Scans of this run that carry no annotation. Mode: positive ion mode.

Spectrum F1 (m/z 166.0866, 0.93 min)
m/z|intensidade
166.087|0.857
149.059|0.124
146.993|0.075
143.993|0.067
132.052|0.062
131.049|0.044
125.985|0.130
125.973|0.117
123.082|0.075
121.083|0.054
120.079|1.000
103.053|0.096
93.071|0.088
84.956|0.104

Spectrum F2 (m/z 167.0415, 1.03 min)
m/z|intensidade
162.017|0.129
149.059|0.079
145.952|0.053
144.959|0.089
143.996|0.271
131.069|0.086
125.986|0.472
121.081|0.073
120.083|0.650
107.046|0.092
84.960|1.000

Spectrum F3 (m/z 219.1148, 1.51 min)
m/z|intensidade
217.105|0.500
193.994|0.543
184.091|0.500
183.107|1.000
164.864|0.457

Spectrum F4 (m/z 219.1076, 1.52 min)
m/z|intensidade
217.102|1.000
214.952|0.377
202.110|0.453
179.018|0.490
178.920|0.321
177.016|0.547
176.937|0.585
171.019|0.547
128.954|0.509
100.860|0.358
98.993|0.528
90.054|0.660
87.044|0.396

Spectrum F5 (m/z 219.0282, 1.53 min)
m/z|intensidade
217.106|1.000
211.053|0.178
202.103|0.137
195.947|0.144
195.004|0.205
194.952|0.240
176.928|0.157
160.909|0.116
156.980|0.178
149.963|0.144
128.019|0.185
113.968|0.144

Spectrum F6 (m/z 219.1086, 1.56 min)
m/z|intensidade
219.107|1.000
217.101|0.451
212.950|0.437
210.023|0.254
208.940|0.282
173.059|0.225

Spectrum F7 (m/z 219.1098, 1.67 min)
m/z|intensidade
219.107|0.449
217.104|1.000
214.952|0.150
199.989|0.367
189.911|0.136
177.018|0.184
131.007|0.238

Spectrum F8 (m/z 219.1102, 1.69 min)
m/z|intensidade
219.109|0.357
217.106|1.000
215.027|0.140
200.089|0.135
197.018|0.109
194.944|0.114
190.962|0.150
189.096|0.218
176.932|0.093
157.102|0.135
147.043|0.150
139.034|0.114

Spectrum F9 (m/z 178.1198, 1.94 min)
m/z|intensidade
178.121|1.000
168.882|0.060
158.962|0.050
157.042|0.050
152.112|0.044
145.928|0.048
131.997|0.032
120.052|0.041
119.050|0.285
119.033|0.046
91.055|0.092
84.959|0.073

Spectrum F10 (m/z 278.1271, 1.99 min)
m/z|intensidade
274.922|0.041
262.126|0.065
260.118|0.198
259.115|1.000
251.078|0.046
246.970|0.052
243.953|0.046
236.933|0.087
231.938|0.054
231.067|0.081
219.065|0.052
217.115|0.054
214.990|0.076
199.931|0.050
188.013|0.050
184.886|0.078
149.021|0.041
143.083|0.068
136.074|0.063

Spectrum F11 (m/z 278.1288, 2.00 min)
m/z|intensidade
276.108|0.044
273.944|0.055
261.124|0.069
260.117|0.183
259.115|1.000
259.073|0.044
252.958|0.061
238.945|0.050
236.922|0.080
232.135|0.055
221.066|0.078
219.152|0.069
214.914|0.058
213.920|0.055
212.931|0.058
211.036|0.058
202.109|0.075
197.228|0.069
176.029|0.055
145.018|0.050
116.074|0.111

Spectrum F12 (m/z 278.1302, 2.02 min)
m/z|intensidade
278.132|0.451
264.764|0.069
260.121|0.145
260.044|0.065
259.114|1.000
255.007|0.055
250.058|0.065
244.935|0.044
233.138|0.069
225.026|0.053
218.926|0.048
205.930|0.053
188.106|0.053
171.133|0.061
145.020|0.050
144.006|0.046
118.090|0.059

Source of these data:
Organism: Homo sapiens
Instrument: maXis impact HD
Sample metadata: extract: 90% ethanol-water; material: stool (fecal swab); method: reverse-phase C18 LC-MS, maXis Impact HD qTOF
Title: American Gut Phase 1 - Metabolomics
Keywords: human, stool, fecal, metabolome
